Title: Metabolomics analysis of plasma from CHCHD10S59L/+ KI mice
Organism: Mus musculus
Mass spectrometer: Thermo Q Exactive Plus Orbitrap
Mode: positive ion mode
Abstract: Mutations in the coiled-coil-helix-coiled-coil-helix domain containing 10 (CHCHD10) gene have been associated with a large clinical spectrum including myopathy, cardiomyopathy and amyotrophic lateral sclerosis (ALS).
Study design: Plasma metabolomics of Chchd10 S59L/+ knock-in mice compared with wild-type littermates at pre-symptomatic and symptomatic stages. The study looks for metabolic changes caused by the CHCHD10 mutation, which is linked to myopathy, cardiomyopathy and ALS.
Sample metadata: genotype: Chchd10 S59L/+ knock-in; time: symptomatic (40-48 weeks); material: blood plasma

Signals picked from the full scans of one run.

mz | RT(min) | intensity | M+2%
409.380 | 1.31 | 1.0e6 | -
324.135 | 1.31 | 1.0e6 | -
251.140 | 1.31 | 9.8e5 | -
183.175 | 1.31 | 9.3e5 | -
478.199 | 1.31 | 8.1e5 | -
225.185 | 1.31 | 6.5e5 | -
513.284 | 1.31 | 6.2e5 | -
421.380 | 1.31 | 6.2e5 | -
148.025 | 1.31 | 4.3e5 | -
243.196 | 1.31 | 4.2e5 | -
389.270 | 1.31 | 3.7e5 | -
63.271 | 1.31 | 3.6e5 | -
355.213 | 1.31 | 3.1e5 | -
808.669 | 1.31 | 2.7e5 | -
147.092 | 1.31 | 2.6e5 | -
235.133 | 1.31 | 2.5e5 | -
322.275 | 1.31 | 2.5e5 | -
462.345 | 1.31 | 1.5e6 | -
144.982 | 1.31 | 1.4e6 | -
244.228 | 1.31 | 1.2e6 | -
83.086 | 1.31 | 1.2e6 | -
333.145 | 1.31 | 1.2e6 | -
344.317 | 1.31 | 9.8e5 | -
401.291 | 1.31 | 9.2e5 | -
285.124 | 1.31 | 9.1e5 | -
115.076 | 1.31 | 8.1e5 | -
295.228 | 1.31 | 7.8e5 | -
291.196 | 1.31 | 7.0e5 | -
633.258 | 1.31 | 6.3e5 | -
605.490 | 1.31 | 5.9e5 | -
144.139 | 1.31 | 5.1e5 | -
113.097 | 1.31 | 4.7e5 | -
489.284 | 1.31 | 4.0e5 | -
101.060 | 1.31 | 3.7e5 | -
466.412 | 1.31 | 3.1e5 | -
324.218 | 1.31 | 3.0e5 | -
329.006 | 1.31 | 3.0e5 | -
166.167 | 1.31 | 3.0e5 | -
376.182 | 1.31 | 3.0e5 | -
217.108 | 1.31 | 2.8e5 | -
293.197 | 1.31 | 2.6e5 | -
351.217 | 1.31 | 2.6e5 | -
225.149 | 1.31 | 2.4e5 | -
227.212 | 1.32 | 1.4e6 | -
146.981 | 1.32 | 7.7e5 | -
99.081 | 1.32 | 7.1e5 | -
207.123 | 1.32 | 6.9e5 | -
272.223 | 1.32 | 4.9e5 | -
252.197 | 1.32 | 3.8e5 | -
127.076 | 1.32 | 3.7e5 | -
482.313 | 1.32 | 3.7e5 | -
134.105 | 1.32 | 3.6e5 | -
150.136 | 1.32 | 2.8e5 | -
221.154 | 1.32 | 2.7e5 | -
491.422 | 1.32 | 2.7e5 | -
297.124 | 1.32 | 2.6e5 | -
452.396 | 1.32 | 1.5e6 | -
317.212 | 1.32 | 1.2e6 | -
436.328 | 1.32 | 1.1e6 | -
213.149 | 1.32 | 9.8e5 | -
141.091 | 1.32 | 8.0e5 | -
407.280 | 1.32 | 7.9e5 | -
299.201 | 1.32 | 4.3e5 | -
426.294 | 1.32 | 4.1e5 | -
169.086 | 1.32 | 4.0e5 | -
728.304 | 1.32 | 3.9e5 | -
346.171 | 1.32 | 3.8e5 | -
309.207 | 1.32 | 3.4e5 | -
259.155 | 1.32 | 3.3e5 | -
192.139 | 1.32 | 3.2e5 | -
471.381 | 1.32 | 3.0e5 | -
441.283 | 1.32 | 2.8e5 | -
299.140 | 1.32 | 2.7e5 | -
259.239 | 1.32 | 1.1e6 | -
353.233 | 1.32 | 1.0e6 | -
326.233 | 1.32 | 1.0e6 | -
203.140 | 1.32 | 8.0e5 | -
243.088 | 1.32 | 8.0e5 | -
355.296 | 1.32 | 7.7e5 | -
237.124 | 1.32 | 7.7e5 | -
465.284 | 1.32 | 7.1e5 | -
447.312 | 1.32 | 6.5e5 | -
336.252 | 1.32 | 6.0e5 | -
259.206 | 1.32 | 5.9e5 | -
421.353 | 1.32 | 5.5e5 | -
169.159 | 1.32 | 4.5e5 | -
345.207 | 1.32 | 3.2e5 | -
238.181 | 1.32 | 3.1e5 | -
139.076 | 1.32 | 2.5e5 | -
279.094 | 1.32 | 2.0e5 | -
357.312 | 1.33 | 1.5e6 | -
229.144 | 1.33 | 8.2e5 | -
552.485 | 1.33 | 6.3e5 | -
213.197 | 1.33 | 4.6e5 | -
275.180 | 1.33 | 4.6e5 | -
207.139 | 1.33 | 4.3e5 | -
263.201 | 1.33 | 3.3e5 | -
106.074 | 1.33 | 2.4e5 | -
334.236 | 1.33 | 1.1e6 | -
266.173 | 1.33 | 8.4e5 | -
556.444 | 1.33 | 8.0e5 | -
700.575 | 1.33 | 7.7e5 | -
236.163 | 1.33 | 7.5e5 | -
141.959 | 1.33 | 6.9e5 | -
177.128 | 1.33 | 6.6e5 | -
290.212 | 1.33 | 6.6e5 | -
608.134 | 1.33 | 4.9e5 | -
530.349 | 1.33 | 4.6e5 | -
139.123 | 1.33 | 4.6e5 | -
407.338 | 1.33 | 4.5e5 | -
147.085 | 1.33 | 4.3e5 | -
306.207 | 1.33 | 4.0e5 | -
184.986 | 1.33 | 4.0e5 | -
305.187 | 1.33 | 3.8e5 | -
245.175 | 1.33 | 3.3e5 | -
344.244 | 1.33 | 3.3e5 | -
393.226 | 1.33 | 3.1e5 | -
373.307 | 1.33 | 3.0e5 | -
516.391 | 1.33 | 2.6e5 | -
539.112 | 1.33 | 1.9e5 | -
223.989 | 1.34 | 5.9e5 | -
289.249 | 1.34 | 3.7e5 | -
166.159 | 1.34 | 3.2e5 | -
562.327 | 1.34 | 2.4e5 | -
252.159 | 1.34 | 1.9e5 | -
230.176 | 1.34 | 1.2e6 | -
85.066 | 1.34 | 1.1e6 | -
359.328 | 1.34 | 7.7e5 | -
201.149 | 1.34 | 5.4e5 | -
266.212 | 1.34 | 3.0e5 | -
248.140 | 1.34 | 2.9e5 | -
270.207 | 1.34 | 2.9e5 | -
245.223 | 1.34 | 2.6e5 | -
222.147 | 1.34 | 2.5e5 | -
182.986 | 1.35 | 1.5e6 | -
361.343 | 1.35 | 1.1e6 | -
164.020 | 1.35 | 9.3e5 | -
338.267 | 1.35 | 8.7e5 | -
176.107 | 1.35 | 8.3e5 | -
192.066 | 1.35 | 5.9e5 | -
209.118 | 1.35 | 5.8e5 | -
281.248 | 1.35 | 5.4e5 | -
524.453 | 1.35 | 4.2e5 | -
163.133 | 1.35 | 3.4e5 | -
245.139 | 1.35 | 2.8e5 | -
154.991 | 1.35 | 2.3e5 | -
173.096 | 1.35 | 2.3e5 | -
342.228 | 1.35 | 2.3e5 | -
128.951 | 1.35 | 2.0e5 | -
145.101 | 1.35 | 6.3e5 | -
166.123 | 1.35 | 5.3e5 | -
162.055 | 1.35 | 5.0e5 | -
309.182 | 1.35 | 4.1e5 | -
139.988 | 1.35 | 3.6e5 | -
433.332 | 1.35 | 3.1e5 | -
231.207 | 1.35 | 2.6e5 | -
211.153 | 1.35 | 2.1e5 | -
403.234 | 1.35 | 2.0e5 | -
368.205 | 1.35 | 2.0e5 | -
195.138 | 1.36 | 1.4e6 | -
247.202 | 1.36 | 1.3e6 | -
163.112 | 1.36 | 1.3e6 | -
228.160 | 1.36 | 1.1e6 | -
187.133 | 1.36 | 8.0e5 | -
437.375 | 1.36 | 7.2e5 | -
488.359 | 1.36 | 6.5e5 | -
191.107 | 1.36 | 4.8e5 | -
243.207 | 1.36 | 3.9e5 | -
462.299 | 1.36 | 3.6e5 | -
100.113 | 1.36 | 3.3e5 | -
220.131 | 1.36 | 3.2e5 | -
396.333 | 1.36 | 2.7e5 | -
394.317 | 1.36 | 2.6e5 | -
598.432 | 1.36 | 2.5e5 | -
107.050 | 1.36 | 2.1e5 | -
286.238 | 1.36 | 2.1e5 | -
496.422 | 1.36 | 1.5e6 | -
226.084 | 1.36 | 1.2e6 | -
185.118 | 1.36 | 7.5e5 | -
222.053 | 1.36 | 7.5e5 | -
224.126 | 1.36 | 7.4e5 | -
466.315 | 1.36 | 5.1e5 | -
208.061 | 1.36 | 3.5e5 | -
157.123 | 1.36 | 2.3e5 | -
225.149 | 1.36 | 2.2e5 | -
252.217 | 1.36 | 9.9e5 | -
152.144 | 1.36 | 3.5e5 | -
350.231 | 1.36 | 2.6e5 | -
254.176 | 1.36 | 2.4e5 | -
423.359 | 1.36 | 1.8e5 | -
89.060 | 1.37 | 1.2e6 | -
145.123 | 1.37 | 9.7e5 | -
352.153 | 1.37 | 6.4e5 | -
258.171 | 1.37 | 2.6e5 | -
71.050 | 1.37 | 1.6e6 | -
301.119 | 1.37 | 1.3e6 | -
133.086 | 1.37 | 1.1e6 | -
167.107 | 1.37 | 6.2e5 | -
199.169 | 1.37 | 6.2e5 | -
373.253 | 1.37 | 4.4e5 | -
59.050 | 1.37 | 3.4e5 | -
260.223 | 1.37 | 3.3e5 | -
73.066 | 1.37 | 3.0e5 | -
249.170 | 1.37 | 2.9e5 | -
440.323 | 1.37 | 2.9e5 | -
169.134 | 1.37 | 2.5e5 | -
300.218 | 1.37 | 2.2e5 | -
59.061 | 1.37 | 1.8e5 | -
212.092 | 1.38 | 1.4e6 | -
503.317 | 1.38 | 7.4e5 | -
65.039 | 1.38 | 5.2e5 | -
174.055 | 1.38 | 5.2e5 | -
442.317 | 1.38 | 4.3e5 | -
272.186 | 1.38 | 4.0e5 | -
87.045 | 1.38 | 3.3e5 | -
411.232 | 1.38 | 3.2e5 | -
113.060 | 1.38 | 3.1e5 | -
106.066 | 1.38 | 3.0e5 | -
59.037 | 1.38 | 2.9e5 | -
680.426 | 1.38 | 2.0e5 | -
272.059 | 1.38 | 2.0e5 | -
91.055 | 1.38 | 1.6e6 | -
540.448 | 1.38 | 1.5e6 | -
596.511 | 1.38 | 8.5e5 | -
328.249 | 1.38 | 7.8e5 | -
418.317 | 1.38 | 7.4e5 | -
80.050 | 1.38 | 7.0e5 | -
568.480 | 1.38 | 6.4e5 | -
69.071 | 1.38 | 5.7e5 | -
157.134 | 1.38 | 5.4e5 | -
684.564 | 1.38 | 5.4e5 | -
612.506 | 1.38 | 5.0e5 | -
620.438 | 1.38 | 4.9e5 | -
240.160 | 1.38 | 3.3e5 | -
440.359 | 1.38 | 3.0e5 | -
99.045 | 1.38 | 2.7e5 | -
501.300 | 1.38 | 2.6e5 | -
604.443 | 1.38 | 2.3e5 | -
327.009 | 1.38 | 2.3e5 | -
164.152 | 1.38 | 1.9e5 | -
634.454 | 1.39 | 1.6e6 | -
135.081 | 1.39 | 1.3e6 | -
584.475 | 1.39 | 1.1e6 | -
373.275 | 1.39 | 1.1e6 | -
361.140 | 1.39 | 1.1e6 | -
193.123 | 1.39 | 1.1e6 | -
614.486 | 1.39 | 1.0e6 | -
628.501 | 1.39 | 9.1e5 | -
672.527 | 1.39 | 7.7e5 | -
79.055 | 1.39 | 7.6e5 | -
532.385 | 1.39 | 6.9e5 | -
102.092 | 1.39 | 6.9e5 | -
500.380 | 1.39 | 6.8e5 | -
576.412 | 1.39 | 6.6e5 | -
367.296 | 1.39 | 5.2e5 | -
196.133 | 1.39 | 5.0e5 | -
209.092 | 1.39 | 4.7e5 | -
319.166 | 1.39 | 4.4e5 | -
556.408 | 1.39 | 4.4e5 | -
772.616 | 1.39 | 4.2e5 | -
425.312 | 1.39 | 3.9e5 | -
627.536 | 1.39 | 3.9e5 | -
484.385 | 1.39 | 3.9e5 | -
700.558 | 1.39 | 3.7e5 | -
245.060 | 1.39 | 3.3e5 | -
572.344 | 1.39 | 3.1e5 | -
412.328 | 1.39 | 3.1e5 | -
558.422 | 1.39 | 2.9e5 | -
656.532 | 1.39 | 2.9e5 | -
368.301 | 1.39 | 2.7e5 | -
285.254 | 1.39 | 2.7e5 | -
206.118 | 1.39 | 2.5e5 | -
140.107 | 1.39 | 2.5e5 | -
167.155 | 1.39 | 2.2e5 | -
442.339 | 1.39 | 1.6e6 | -
349.238 | 1.39 | 1.3e6 | -
268.212 | 1.39 | 1.1e6 | -
211.133 | 1.39 | 7.3e5 | -
658.512 | 1.39 | 7.3e5 | -
640.537 | 1.39 | 6.8e5 | -
678.481 | 1.39 | 6.3e5 | -
59.050 | 1.39 | 5.7e5 | -
214.144 | 1.39 | 5.2e5 | -
441.241 | 1.39 | 5.0e5 | -
728.590 | 1.39 | 4.5e5 | -
232.191 | 1.39 | 4.0e5 | -
260.150 | 1.39 | 4.0e5 | -
399.323 | 1.39 | 3.7e5 | -
465.241 | 1.39 | 3.5e5 | -
365.281 | 1.39 | 3.3e5 | -
256.155 | 1.39 | 2.5e5 | -
227.212 | 1.39 | 2.3e5 | -
344.153 | 1.39 | 2.3e5 | -
179.107 | 1.39 | 2.3e5 | -
189.128 | 1.39 | 1.9e5 | -
339.290 | 1.39 | 1.9e5 | -
231.077 | 1.39 | 1.8e5 | -
485.291 | 1.40 | 1.6e6 | -
113.097 | 1.40 | 9.1e5 | -
355.264 | 1.40 | 9.0e5 | -
502.318 | 1.40 | 8.1e5 | -
211.145 | 1.40 | 6.1e5 | -
330.265 | 1.40 | 5.6e5 | -
757.295 | 1.40 | 5.5e5 | -
353.281 | 1.40 | 5.2e5 | -
113.964 | 1.40 | 4.5e5 | -
339.265 | 1.40 | 4.4e5 | -
175.133 | 1.40 | 4.2e5 | -
346.010 | 1.40 | 4.0e5 | -
600.433 | 1.40 | 3.5e5 | -
563.552 | 1.40 | 3.2e5 | -
257.223 | 1.40 | 3.2e5 | -
664.464 | 1.40 | 2.8e5 | -
813.356 | 1.40 | 2.5e5 | -
393.287 | 1.40 | 2.4e5 | -
685.567 | 1.40 | 2.3e5 | -
376.260 | 1.40 | 1.9e5 | -
341.244 | 1.40 | 7.3e5 | -
363.217 | 1.40 | 6.6e5 | -
182.118 | 1.40 | 5.4e5 | -
224.165 | 1.40 | 5.3e5 | -
347.232 | 1.40 | 4.9e5 | -
240.196 | 1.40 | 4.9e5 | -
203.176 | 1.40 | 4.9e5 | -
353.254 | 1.40 | 3.9e5 | -
175.112 | 1.40 | 3.3e5 | -
464.314 | 1.40 | 3.1e5 | -
370.281 | 1.40 | 2.9e5 | -
368.273 | 1.40 | 2.8e5 | -
644.460 | 1.40 | 2.8e5 | -
654.333 | 1.40 | 2.4e5 | -
531.352 | 1.40 | 2.3e5 | -
419.257 | 1.40 | 1.3e6 | -
241.192 | 1.40 | 1.2e6 | -
269.129 | 1.40 | 9.9e5 | -
117.091 | 1.40 | 9.2e5 | -
180.100 | 1.40 | 7.6e5 | -
644.496 | 1.40 | 5.8e5 | -
460.284 | 1.40 | 4.5e5 | -
155.010 | 1.40 | 4.4e5 | -
370.307 | 1.40 | 4.2e5 | -
195.123 | 1.40 | 3.8e5 | -
339.229 | 1.40 | 3.7e5 | -
702.538 | 1.40 | 3.2e5 | -
443.255 | 1.40 | 2.7e5 | -
189.113 | 1.40 | 2.6e5 | -
296.245 | 1.40 | 2.5e5 | -
462.299 | 1.40 | 2.2e5 | -
181.098 | 1.40 | 2.1e5 | -
98.985 | 1.41 | 6.1e5 | -
244.155 | 1.41 | 3.2e5 | -
139.076 | 1.41 | 2.2e5 | -
424.283 | 1.41 | 1.8e5 | -
233.186 | 1.41 | 4.8e5 | -
127.076 | 1.41 | 2.3e5 | -
115.039 | 1.41 | 2.3e5 | -
417.241 | 1.42 | 1.2e6 | -
252.158 | 1.42 | 3.2e5 | -
496.274 | 1.42 | 2.4e5 | -
128.951 | 1.42 | 2.0e5 | -
200.128 | 1.42 | 1.9e5 | -
144.102 | 1.42 | 4.9e5 | -
295.212 | 1.42 | 4.8e5 | -
137.071 | 1.42 | 4.6e5 | -
201.103 | 1.43 | 1.2e6 | -
188.071 | 1.43 | 1.0e6 | -
146.060 | 1.43 | 7.9e5 | -
150.128 | 1.43 | 5.5e5 | -
530.349 | 1.43 | 5.2e5 | -
123.100 | 1.43 | 4.7e5 | -
722.507 | 1.43 | 2.1e5 | -
136.112 | 1.43 | 7.3e5 | -
229.098 | 1.43 | 5.6e5 | -
205.098 | 1.43 | 5.4e5 | -
130.159 | 1.43 | 5.2e5 | -
275.234 | 1.43 | 3.4e5 | -
292.166 | 1.43 | 2.8e5 | -
269.090 | 1.43 | 2.3e5 | -
238.202 | 1.43 | 2.1e5 | -
159.092 | 1.44 | 6.1e5 | -
237.170 | 1.44 | 4.2e5 | -
226.160 | 1.44 | 2.9e5 | -
415.223 | 1.44 | 2.1e5 | -
261.124 | 1.44 | 5.3e5 | -
72.082 | 1.44 | 3.3e5 | -
327.229 | 1.45 | 2.0e5 | -
103.055 | 1.46 | 5.1e5 | -
206.082 | 1.46 | 4.8e5 | -
821.254 | 1.46 | 8.6e5 | -
803.301 | 1.46 | 3.9e5 | -
231.105 | 1.46 | 2.0e5 | -
143.107 | 1.47 | 1.3e6 | -
143.126 | 1.47 | 3.5e5 | -
197.129 | 1.47 | 1.8e5 | -
131.050 | 1.48 | 1.5e6 | -
74.061 | 1.48 | 7.3e5 | -
97.102 | 1.48 | 4.6e5 | -
822.257 | 1.48 | 4.5e5 | -
862.280 | 1.48 | 3.0e5 | -
128.107 | 1.48 | 6.6e5 | -
